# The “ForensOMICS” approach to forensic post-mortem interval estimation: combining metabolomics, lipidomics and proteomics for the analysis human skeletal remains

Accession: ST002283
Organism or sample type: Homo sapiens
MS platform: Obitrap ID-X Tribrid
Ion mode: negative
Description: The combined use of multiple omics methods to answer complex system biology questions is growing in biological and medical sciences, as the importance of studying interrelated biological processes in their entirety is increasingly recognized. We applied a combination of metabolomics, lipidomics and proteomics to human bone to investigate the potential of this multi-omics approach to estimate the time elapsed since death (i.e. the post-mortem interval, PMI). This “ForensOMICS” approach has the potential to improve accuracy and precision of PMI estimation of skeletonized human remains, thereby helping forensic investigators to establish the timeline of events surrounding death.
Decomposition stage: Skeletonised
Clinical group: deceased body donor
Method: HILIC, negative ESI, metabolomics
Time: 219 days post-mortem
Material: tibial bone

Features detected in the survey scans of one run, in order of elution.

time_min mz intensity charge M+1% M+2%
7.08 627.493 8.2e4 1 43 -
7.08 676.390 4.7e4 - - -
7.08 661.399 3.5e4 - - -
7.08 682.469 2.9e4 1 52 -
7.08 822.610 2.8e4 - - -
7.09 606.508 1.3e5 1 42 -
7.09 562.518 8.6e4 1 47 -
7.09 724.480 8.2e4 1 47 -
7.09 726.494 7.7e4 1 52 -
7.09 596.479 6.7e4 - - -
7.09 678.490 5.9e4 1 29 -
7.09 612.388 5.4e4 - - -
7.09 680.504 4.0e4 - - -
7.09 445.219 3.6e4 - - -
7.09 728.387 3.4e4 - - -
7.09 805.511 2.8e4 1 55 -
7.09 685.340 2.7e4 - - -
7.09 658.288 2.7e4 - - -
7.10 446.375 8.1e4 1 32 38
7.10 660.539 5.2e4 1 36 -
7.10 633.521 5.1e4 1 55 -
7.10 463.325 4.8e4 - - -
7.10 761.564 4.7e4 - - -
7.10 1175.264 3.9e4 1 103 -
7.11 451.309 1.5e5 1 31 -
7.11 568.492 1.4e5 1 31 -
7.11 544.311 1.2e5 1 39 -
7.11 675.388 1.0e5 - - -
7.11 689.391 9.3e4 1 38 -
7.11 633.555 9.2e4 1 46 -
7.11 629.508 8.5e4 1 38 -
7.11 819.618 6.2e4 1 51 -
7.11 644.379 6.0e4 - - -
7.11 633.341 5.9e4 1 49 -
7.11 904.614 5.4e4 1 71 -
7.11 604.488 4.8e4 1 43 -
7.11 473.394 4.7e4 - - -
7.11 494.150 4.2e4 - - -
7.11 561.302 4.0e4 - - -
7.11 611.381 3.7e4 - - -
7.11 469.127 3.3e4 - - -
7.11 671.474 3.3e4 - - -
7.11 757.527 3.2e4 - - -
7.11 758.529 3.2e4 - - -
7.11 932.683 3.1e4 - - -
7.11 921.599 3.1e4 - - -
7.11 837.612 3.0e4 - - -
7.11 498.347 2.9e4 - - -
7.11 720.484 2.9e4 - - -
7.11 1178.264 2.9e4 - - -
7.11 807.426 2.7e4 - - -
7.12 648.368 1.3e5 - - -
7.12 688.389 1.3e5 - - -
7.12 686.427 8.9e4 1 49 19
7.12 884.734 8.1e4 1 65 -
7.12 456.404 7.3e4 1 36 -
7.12 511.173 6.5e4 1 44 -
7.12 546.463 6.2e4 1 40 40
7.12 533.492 6.0e4 1 50 -
7.12 697.408 5.7e4 1 52 -
7.12 536.197 5.7e4 - - -
7.12 771.588 5.4e4 1 61 -
7.12 683.311 5.3e4 - - -
7.12 380.271 5.2e4 - - -
7.12 670.470 4.7e4 - - -
7.12 573.482 4.5e4 - - -
7.12 585.482 4.4e4 - - -
7.12 739.535 4.3e4 1 48 -
7.12 1157.698 3.9e4 1 108 72
7.12 586.324 3.9e4 - - -
7.12 438.287 3.6e4 - - -
7.12 1151.731 3.5e4 - - -
7.12 718.364 3.2e4 - - -
7.12 637.321 3.2e4 - - -
7.12 369.084 3.1e4 - - -
7.12 809.590 3.0e4 1 78 -
7.12 697.487 2.8e4 - - -
7.13 569.334 1.6e5 1 39 18
7.13 714.501 1.2e5 1 45 -
7.13 600.373 6.5e4 1 48 -
7.13 1149.730 5.6e4 - - -
7.13 439.352 4.6e4 - - -
7.13 599.326 4.2e4 - - -
7.13 559.507 3.9e4 - - -
7.13 431.190 2.8e4 - - -
7.13 1137.717 2.8e4 - - -
7.14 416.282 9.0e4 1 30 -
7.14 782.612 7.5e4 1 47 -
7.14 527.287 5.9e4 1 34 -
7.14 519.388 5.9e4 1 48 -
7.14 793.602 5.6e4 - - -
7.14 578.365 4.8e4 - - -
7.14 534.282 4.1e4 - - -
7.14 770.582 4.0e4 - - -
7.14 489.342 3.3e4 - - -
7.14 577.387 3.1e4 - - -
7.14 446.261 3.0e4 - - -
7.14 625.260 2.7e4 - - -
7.15 622.469 4.6e4 1 56 -
7.15 559.305 3.5e4 - - -
7.15 724.870 3.2e4 - - -
7.16 616.455 6.6e4 1 42 -
7.16 746.575 3.1e4 - - -
7.16 783.574 3.0e4 - - -
7.16 572.341 2.7e4 - - -
7.17 1150.733 4.0e4 - - -
7.18 590.489 1.4e5 - - -
7.18 730.327 8.5e4 - - -
7.18 617.508 7.2e4 - - -
7.18 700.485 5.2e4 1 55 -
7.18 583.213 3.2e4 - - -
7.18 1126.717 3.1e4 - - -
7.18 790.558 3.1e4 - - -
7.18 918.740 2.9e4 - - -
7.19 631.475 3.4e4 - - -
7.19 790.403 2.9e4 - - -
7.19 643.424 2.7e4 - - -
7.19 1133.743 5.0e4 1 73 -
7.19 727.435 3.8e4 1 50 -
7.19 1137.922 3.2e4 - - -
7.20 685.526 1.1e5 1 35 -
7.20 1123.713 1.0e5 1 73 63
7.20 788.585 5.8e4 1 71 -
7.20 774.375 5.5e4 - - -
7.20 755.350 4.3e4 - - -
7.20 1127.896 3.6e4 - - -
7.22 630.471 1.2e5 - - -
7.22 775.483 3.2e4 - - -
7.23 705.438 1.2e5 1 56 -
7.23 724.593 5.4e4 - - -
7.23 654.528 4.4e4 1 66 -
7.23 644.500 3.0e4 - - -
7.23 771.612 2.8e4 - - -
7.24 941.835 1.4e5 1 75 46
7.24 675.542 9.7e4 - - -
7.24 828.752 8.4e4 1 36 -
7.24 816.572 7.3e4 1 56 -
7.24 899.788 6.2e4 1 62 -
7.24 723.590 5.6e4 - - -
7.24 731.329 5.3e4 - - -
7.24 610.457 4.6e4 - - -
7.24 991.959 4.6e4 1 74 -
7.24 441.279 3.8e4 - - -
7.24 676.524 3.4e4 - - -
7.24 1041.937 3.1e4 - - -
7.24 687.540 3.1e4 - - -
7.24 406.305 3.0e4 - - -
7.24 775.548 3.0e4 - - -
7.24 772.590 3.0e4 - - -
7.24 600.329 2.8e4 - - -
7.24 724.482 2.7e4 - - -
7.25 696.459 1.3e5 1 41 42
7.25 680.526 6.6e4 1 53 86
7.25 703.537 4.6e4 - - -
7.25 767.425 4.3e4 - - -
7.25 553.434 4.0e4 - - -
7.25 831.560 3.9e4 - - -
7.25 761.409 3.7e4 - - -
7.25 693.420 2.8e4 - - -
7.25 631.450 1.2e5 1 35 -
7.25 690.505 1.1e5 1 28 -
7.25 699.438 7.7e4 1 64 -
7.25 704.540 3.5e4 - - -
7.25 625.433 3.4e4 - - -
7.25 799.553 3.0e4 - - -
7.26 631.524 1.4e5 1 42 -
7.26 827.749 1.4e5 - - -
7.26 773.376 9.0e4 - - -
7.26 963.622 7.5e4 1 50 -
7.26 531.452 7.0e4 1 31 -
7.26 794.611 6.8e4 1 47 -
7.26 723.478 6.1e4 - - -
7.26 655.458 4.2e4 1 67 -
7.26 730.517 4.1e4 - - -
7.26 713.529 4.0e4 - - -
7.26 607.324 3.6e4 - - -
7.27 823.606 1.4e5 - - -
7.27 467.445 6.9e4 - - -
7.27 636.480 5.8e4 1 43 -
7.27 850.623 3.0e4 - - -
7.27 901.793 3.0e4 - - -
7.28 773.539 5.6e4 1 61 -
7.28 458.877 4.6e4 - - -
7.28 862.603 3.2e4 1 68 -
7.29 914.744 6.2e4 1 70 -
7.29 716.469 4.1e4 - - -
7.29 870.720 2.8e4 1 81 -
7.29 624.865 2.8e4 - - -
7.30 666.489 1.4e5 1 28 -
7.30 947.610 8.6e4 1 42 -
7.30 824.609 8.5e4 1 53 31
7.30 768.596 5.4e4 1 60 -
7.30 546.464 4.8e4 - - -
7.30 642.528 4.5e4 - - -
7.30 637.514 4.4e4 - - -
7.30 687.493 4.3e4 1 43 -
7.30 895.595 4.2e4 - - -
7.30 901.621 3.4e4 - - -
7.30 846.414 3.3e4 - - -
7.30 670.469 3.0e4 - - -
7.31 556.492 1.1e5 1 31 -
7.31 552.497 6.9e4 - - -
7.31 1019.609 6.1e4 1 50 -
7.32 868.574 7.8e4 1 60 -
7.32 762.456 6.5e4 1 68 44
7.32 1172.718 4.0e4 - - -
7.32 941.593 3.3e4 1 40 -
7.32 1171.713 3.3e4 - - -
7.32 467.303 2.7e4 - - -
7.33 665.472 9.5e4 - - -
7.33 849.573 7.8e4 1 60 -
7.33 921.596 5.8e4 1 62 -
7.34 797.590 1.0e5 1 48 36
7.34 790.558 8.8e4 1 59 40
7.34 989.638 4.8e4 - - -
7.34 838.479 4.4e4 - - -
7.35 770.492 1.2e5 1 40 -
7.35 616.501 1.0e5 - - -
7.35 699.542 5.0e4 1 45 -
7.35 1032.755 4.8e4 1 60 -
7.35 611.381 3.0e4 - - -
7.36 626.534 1.4e5 1 46 -
7.36 808.622 8.4e4 1 41 -
7.36 917.600 4.3e4 1 55 -
7.36 643.525 3.9e4 - - -
7.36 871.609 3.9e4 1 81 -
7.36 1001.559 3.1e4 - - -
7.36 906.465 3.0e4 - - -
7.36 456.250 2.8e4 - - -
7.37 814.657 9.3e4 1 59 -
7.37 500.430 8.7e4 1 37 -
7.37 793.594 6.6e4 - - -
7.37 740.511 4.4e4 1 49 -
7.37 990.641 4.3e4 1 52 -
7.37 855.557 4.2e4 1 79 -
7.37 858.719 3.7e4 - - -
7.37 701.605 3.4e4 - - -
7.37 732.329 3.2e4 - - -
7.37 618.504 3.1e4 1 62 -
7.37 370.159 3.0e4 - - -
7.37 611.498 2.7e4 - - -
7.38 933.572 9.4e4 1 51 18
7.38 570.463 8.4e4 1 51 -
7.38 594.508 5.2e4 1 38 -
7.38 589.427 3.9e4 - - -
7.38 796.508 3.7e4 1 65 -
7.38 820.615 3.6e4 - - -
7.38 584.481 3.3e4 - - -
7.38 815.550 3.3e4 - - -
7.39 572.479 8.9e4 1 37 34
7.39 778.562 8.8e4 1 69 -
7.39 814.548 3.8e4 - - -
7.39 694.472 3.5e4 1 46 -
7.39 832.451 2.8e4 - - -
7.40 597.483 4.7e4 - - -
7.40 696.484 3.9e4 - - -
7.40 669.543 3.5e4 - - -
7.40 460.391 3.1e4 - - -
7.40 742.537 3.1e4 - - -
7.40 563.429 2.7e4 - - -
7.40 470.419 2.7e4 - - -
7.41 859.650 4.9e4 1 50 -
7.41 549.514 2.9e4 - - -
7.42 624.519 6.7e4 - - -
7.42 934.643 3.3e4 1 69 -
7.42 869.548 3.1e4 - - -
7.43 631.524 1.1e5 - - -
7.43 706.542 3.2e4 1 49 -
7.43 725.453 2.9e4 - - -
7.43 979.556 2.8e4 - - -
7.44 570.508 1.0e5 1 43 -
7.44 657.466 5.4e4 - - -
7.44 841.566 4.3e4 - - -
7.44 770.569 4.1e4 - - -
7.44 560.479 3.5e4 - - -
7.45 898.575 1.6e5 1 57 -
7.45 726.384 1.0e5 - - -
7.45 843.581 9.4e4 1 61 -
7.45 940.546 6.1e4 1 63 -
7.45 967.850 5.4e4 1 76 -
7.45 911.568 4.7e4 - - -
7.45 851.595 4.5e4 - - -
7.45 1188.798 3.8e4 - - -
7.45 1137.729 3.7e4 1 73 -
7.45 625.519 3.3e4 - - -
7.45 1008.533 3.2e4 - - -
7.45 821.565 3.1e4 - - -
7.45 653.546 3.1e4 - - -
7.45 568.836 3.0e4 - - -
7.45 643.567 2.8e4 - - -
7.46 872.559 1.5e5 1 55 -
7.46 961.626 9.8e4 - - -
7.46 606.322 5.8e4 - - -
7.46 713.557 4.0e4 1 48 -
7.47 902.745 1.5e5 1 64 26
7.47 676.525 5.5e4 - - -
7.47 853.765 5.4e4 1 77 -
7.47 965.636 3.5e4 - - -
7.47 794.545 2.9e4 - - -
7.48 787.554 4.0e4 - - -
7.49 720.504 9.0e4 1 64 16
7.49 962.629 7.1e4 - - -
7.49 595.448 4.8e4 1 53 -
7.49 820.563 4.3e4 - - -
7.49 864.640 4.0e4 1 61 -
7.49 890.629 2.7e4 - - -
7.50 606.478 6.7e4 1 28 -
7.50 915.637 5.8e4 - - -
7.50 732.514 4.2e4 - - -
7.50 679.470 4.1e4 - - -
7.50 918.631 3.2e4 - - -
7.50 1159.234 2.8e4 - - -
7.50 520.848 2.8e4 - - -
7.51 473.398 1.4e5 1 40 -
7.51 966.562 5.7e4 1 72 -
7.51 788.588 3.4e4 - - -
7.51 900.582 2.8e4 - - -
7.52 509.375 1.1e5 1 33 31
7.52 813.605 6.8e4 1 46 -
7.52 936.613 4.1e4 1 55 -
7.52 495.360 2.9e4 - - -
7.52 677.529 2.7e4 - - -
7.53 673.560 1.0e5 1 46 -
7.53 771.611 5.5e4 1 54 -
7.53 884.734 3.8e4 1 68 -
7.53 1034.550 3.2e4 - - -
7.53 587.429 3.0e4 - - -
7.53 766.575 2.8e4 - - -
7.54 1161.232 3.2e4 - - -
7.55 811.605 1.6e5 1 51 -
7.55 935.611 6.1e4 - - -
7.55 1160.234 2.7e4 - - -
7.56 623.523 4.4e4 - - -
7.56 583.388 4.1e4 - - -
7.56 887.754 4.0e4 - - -
7.56 889.620 3.8e4 - - -
7.57 757.547 1.6e5 1 44 -
7.57 509.492 9.2e4 - - -
7.57 892.614 8.9e4 1 37 -
7.57 651.497 8.5e4 1 30 -
7.57 801.609 6.9e4 1 42 -
7.57 825.532 5.6e4 1 42 -
7.57 631.525 5.1e4 1 42 -
7.57 928.761 5.0e4 1 66 -
7.57 573.523 4.8e4 1 47 -
7.57 893.518 4.7e4 - - -
7.57 754.546 4.6e4 - - -
7.57 758.493 4.4e4 - - -
7.57 743.617 4.4e4 1 61 -
7.57 790.601 3.5e4 - - -
7.57 909.612 3.2e4 - - -
7.57 807.426 2.9e4 - - -
7.58 570.508 4.8e4 1 46 -
7.58 769.595 3.4e4 - - -
7.58 785.479 2.9e4 - - -
7.60 663.566 9.3e4 1 42 -
7.60 701.606 5.3e4 - - -
7.60 510.495 3.5e4 - - -
7.60 662.508 2.7e4 - - -
7.61 1167.253 9.1e4 1 99 107
7.61 902.635 7.6e4 1 59 -
7.61 730.538 3.9e4 1 67 -
7.61 1138.278 3.8e4 1 98 107
7.62 810.523 1.1e5 1 42 -
7.62 784.508 1.1e5 1 45 -
7.62 1046.770 6.3e4 1 63 29
7.62 852.495 4.8e4 1 49 -
7.62 387.095 3.2e4 - - -
7.63 878.509 3.8e4 - - -
7.63 824.540 3.7e4 - - -
7.63 477.341 3.5e4 - - -
7.64 756.551 1.4e5 - - -
7.64 753.544 7.4e4 - - -
7.64 681.505 4.9e4 - - -
7.64 845.414 4.8e4 - - -
7.64 789.559 3.3e4 - - -
7.65 765.633 8.6e4 1 59 -
7.65 774.484 8.3e4 - - -
7.65 701.584 3.4e4 - - -
7.65 608.319 3.1e4 - - -
7.66 531.370 5.8e4 1 26 -
7.66 603.569 3.3e4 - - -
7.66 823.612 2.8e4 - - -
7.66 556.878 2.8e4 - - -
7.67 847.603 9.0e4 1 44 -
7.67 650.366 6.7e4 1 55 -
7.67 649.371 6.3e4 - - -
7.68 600.519 1.5e5 1 48 -
7.68 876.619 5.8e4 - - -
7.68 617.508 4.1e4 - - -
7.68 689.582 3.9e4 - - -
7.68 874.610 3.7e4 - - -
7.68 491.315 3.5e4 - - -
7.68 495.360 3.5e4 - - -
7.68 813.570 2.9e4 - - -
7.68 526.866 2.7e4 - - -
7.69 590.489 1.2e5 1 40 40
7.69 727.387 5.7e4 - - -
7.69 1071.683 4.2e4 - - -
7.69 792.583 3.2e4 - - -
